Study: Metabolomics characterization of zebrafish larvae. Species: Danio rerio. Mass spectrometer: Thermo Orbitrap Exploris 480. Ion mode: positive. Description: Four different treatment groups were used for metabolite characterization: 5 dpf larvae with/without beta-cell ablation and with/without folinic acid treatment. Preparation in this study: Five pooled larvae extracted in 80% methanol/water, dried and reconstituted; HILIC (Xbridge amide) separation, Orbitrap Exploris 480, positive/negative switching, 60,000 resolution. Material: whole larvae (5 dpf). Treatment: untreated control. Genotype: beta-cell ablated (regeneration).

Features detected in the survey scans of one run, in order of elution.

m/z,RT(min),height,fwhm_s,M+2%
688.960,9.53,1.5e5,5,-
486.976,9.53,1.5e5,8,-
516.987,9.53,1.4e5,7,-
540.927,9.53,1.4e5,10,-
262.907,9.53,1.3e5,14,-
91.972,9.53,1.2e5,7,-
322.970,9.53,1.1e5,9,-
567.990,9.53,1.1e5,5,-
420.947,9.53,1.0e5,9,-
477.031,9.53,9.9e4,8,-
800.952,9.53,9.4e4,7,-
395.028,9.53,8.8e4,10,-
430.929,9.53,7.9e4,12,-
222.005,9.53,7.8e4,18,-
734.924,9.53,7.7e4,8,-
472.997,9.53,7.6e4,10,-
180.978,9.58,1.4e5,18,-
348.926,9.58,9.5e4,14,-
199.105,9.59,1.8e5,7,-
294.000,9.59,8.7e4,17,-
156.042,9.61,4.6e5,10,7
215.079,9.61,4.3e5,6,6
255.098,9.61,3.4e5,10,-
78.956,9.62,3.1e5,9,-
151.109,9.64,3.1e5,18,-
150.112,9.65,7.9e4,24,-
94.930,9.69,2.0e5,18,-
196.878,9.69,8.7e4,23,-
176.875,9.70,1.3e5,14,-
230.125,9.70,7.6e4,12,-
114.066,9.89,5.4e5,18,-
111.055,9.93,9.7e4,101,-
265.112,9.94,2.5e5,17,-
114.066,10.02,5.8e5,8,-
124.087,10.04,6.2e5,18,-
114.066,10.09,5.6e5,9,-
85.076,10.13,7.6e5,46,-
128.118,10.21,9.5e4,61,-
124.087,10.24,7.8e5,24,-
179.093,10.24,2.1e5,65,-
114.066,10.27,5.9e5,9,-
170.146,10.28,2.1e5,11,-
179.128,10.32,4.9e5,11,-
103.087,10.36,2.9e5,56,-
87.092,10.36,2.3e5,56,-
111.092,10.36,8.4e4,204,-
179.630,10.37,7.8e4,12,-
220.647,10.44,1.3e5,12,-
101.071,10.48,2.4e5,59,-
74.060,10.48,2.0e5,64,-
119.082,10.48,9.4e4,21,-
77.091,10.54,4.0e5,19,-
81.045,10.62,6.3e5,17,-
72.081,10.62,5.4e5,4,-
116.071,10.62,2.2e5,25,-
114.066,10.63,5.8e5,29,-
369.250,10.63,3.8e5,11,-
102.091,10.63,3.5e5,6,-
90.095,10.63,1.7e5,10,-
227.655,10.63,9.0e4,11,-
137.103,10.64,4.9e5,8,-
154.124,10.64,4.9e5,9,-
84.081,10.64,4.1e5,8,-
399.145,10.64,2.8e5,8,-
161.128,10.64,2.8e5,9,-
191.077,10.64,1.4e5,10,-
99.092,10.64,1.3e5,16,-
108.105,10.64,1.2e5,11,-
169.095,10.64,1.1e5,8,-
279.686,10.64,1.0e5,8,-
153.120,10.64,9.1e4,8,-
154.130,10.64,8.3e4,9,-
133.097,10.65,6.3e5,11,-
204.134,10.65,2.5e5,41,-
272.018,10.66,6.7e5,25,41
175.144,10.66,1.1e5,13,-
200.185,10.66,9.8e4,31,-
186.058,10.68,8.2e4,42,-
98.071,10.69,5.3e5,2,-
85.076,10.70,2.7e5,3,-
87.092,10.70,1.2e5,3,-
89.107,10.72,5.0e5,9,-
100.076,10.72,7.6e4,57,-
72.081,10.73,5.6e5,8,-
325.161,10.73,1.1e5,13,-
184.124,10.77,2.4e5,11,-
176.116,10.77,1.0e5,11,-
81.045,10.78,7.3e5,10,-
72.081,10.78,5.4e5,4,-
132.102,10.78,1.1e5,206,-
197.101,10.78,1.1e5,12,-
127.098,10.78,7.9e4,15,-
130.097,10.79,3.2e5,15,-
199.200,10.79,1.9e5,38,-
90.091,10.79,9.3e4,205,-
138.105,10.79,7.9e4,11,-
74.096,10.83,2.6e5,20,-
146.980,10.83,9.4e4,107,-
189.173,10.83,8.5e4,34,-
98.071,10.85,1.2e5,6,-
182.173,10.86,2.9e5,38,-
172.153,10.86,1.4e5,110,-
97.040,10.86,9.5e4,212,-
198.190,10.89,2.8e5,39,-
89.107,10.90,5.2e5,13,-
508.003,10.90,1.5e5,42,-
82.053,10.93,1.2e5,43,-
72.081,10.95,5.4e5,6,-
189.179,10.96,7.1e5,38,-
76.088,10.96,8.5e4,77,-
81.045,10.97,7.5e5,5,-
94.111,10.97,9.4e4,78,-
72.081,11.01,5.5e5,38,-
81.045,11.05,7.6e5,10,-
74.096,11.09,2.5e5,16,-
114.066,11.14,4.7e5,17,-
89.107,11.14,4.5e5,71,-
100.112,11.21,1.9e5,107,-
252.109,11.23,8.9e4,99,-
169.170,11.24,1.2e5,18,-
136.062,11.27,2.2e5,117,-
197.103,11.29,7.8e4,5,-
85.076,11.32,2.2e5,4,-
98.071,11.33,7.8e5,2,-
98.071,11.39,6.6e5,3,-
114.066,11.39,4.3e5,29,-
155.154,11.39,1.1e5,144,-
194.118,11.40,2.7e5,144,-
74.096,11.40,2.6e5,28,-
100.112,11.43,1.9e5,15,-
81.045,11.50,7.4e5,8,-
80.037,11.52,1.3e5,103,-
82.053,11.60,1.2e5,61,-
85.076,11.61,2.8e5,3,-
179.093,11.65,8.5e4,6,-
197.103,11.65,7.8e4,5,-
98.071,11.68,4.0e5,3,-
85.076,11.68,2.3e5,3,-
152.118,11.71,1.8e5,18,-
100.112,11.73,1.9e5,10,-
72.081,11.74,4.3e5,29,-
144.982,11.77,1.8e5,102,-
98.071,11.79,6.5e5,3,-
85.076,11.79,2.5e5,3,-
100.112,11.85,2.0e5,74,-
74.096,11.87,2.4e5,77,-
98.071,11.89,4.6e5,3,-
85.076,11.89,3.4e5,3,-
87.092,11.89,1.2e5,3,-
101.071,11.89,1.0e5,3,-
98.071,11.94,6.2e5,3,-
114.066,11.94,4.6e5,70,-
85.076,11.94,1.9e5,4,-
81.045,11.99,7.5e5,46,-
77.091,12.00,6.8e5,9,-
247.210,12.03,8.5e4,101,-
140.002,12.04,4.7e5,87,-
170.129,12.05,9.9e4,113,-
178.123,12.08,1.1e5,71,-
246.206,12.09,5.7e5,102,-
77.091,12.10,7.3e5,31,-
140.002,12.10,6.4e5,4,-
264.217,12.11,1.1e5,75,-
140.002,12.16,7.2e5,4,-
146.165,12.19,1.1e5,38,-
182.032,12.22,9.4e4,63,-
222.006,12.22,7.6e4,50,-
176.139,12.24,2.6e5,95,-
199.039,12.35,2.7e5,60,-
104.992,12.35,2.4e5,102,-
195.977,12.57,1.4e5,47,-
199.999,12.58,1.1e5,56,-
204.089,12.63,1.0e5,142,-
158.012,12.67,6.0e5,53,-
180.979,12.67,1.3e5,58,-
176.023,12.67,9.7e4,49,-
200.023,12.68,4.1e5,43,-
195.123,12.68,1.3e5,144,-
199.001,12.72,1.0e5,57,-
152.057,12.84,1.6e5,27,-
203.086,12.85,5.3e5,146,-
185.059,12.88,8.9e4,54,-
268.999,12.89,2.2e5,49,-
186.995,12.89,1.9e5,95,-
179.035,12.89,1.1e5,61,-
300.946,12.89,1.0e5,48,-
201.072,12.89,8.2e4,52,-
284.972,12.90,1.9e5,49,-
202.969,12.90,1.2e5,131,-
114.091,12.90,1.1e5,138,-
124.024,12.91,2.2e5,50,17
142.035,12.92,5.2e5,43,-
184.045,12.92,4.4e5,33,-
202.057,12.92,1.3e5,34,-
160.045,12.92,1.3e5,41,-
170.081,12.95,2.3e5,38,-
151.097,12.95,8.8e4,143,-
135.102,12.97,1.2e5,49,-
183.061,12.99,6.1e5,55,-
252.109,12.99,9.0e4,21,-
128.904,13.39,9.0e4,29,-
128.904,13.66,9.1e4,88,-
130.905,13.70,7.8e4,40,-
128.904,15.27,8.8e4,22,-
128.904,15.37,8.7e4,4,-
128.904,16.02,8.9e4,40,-
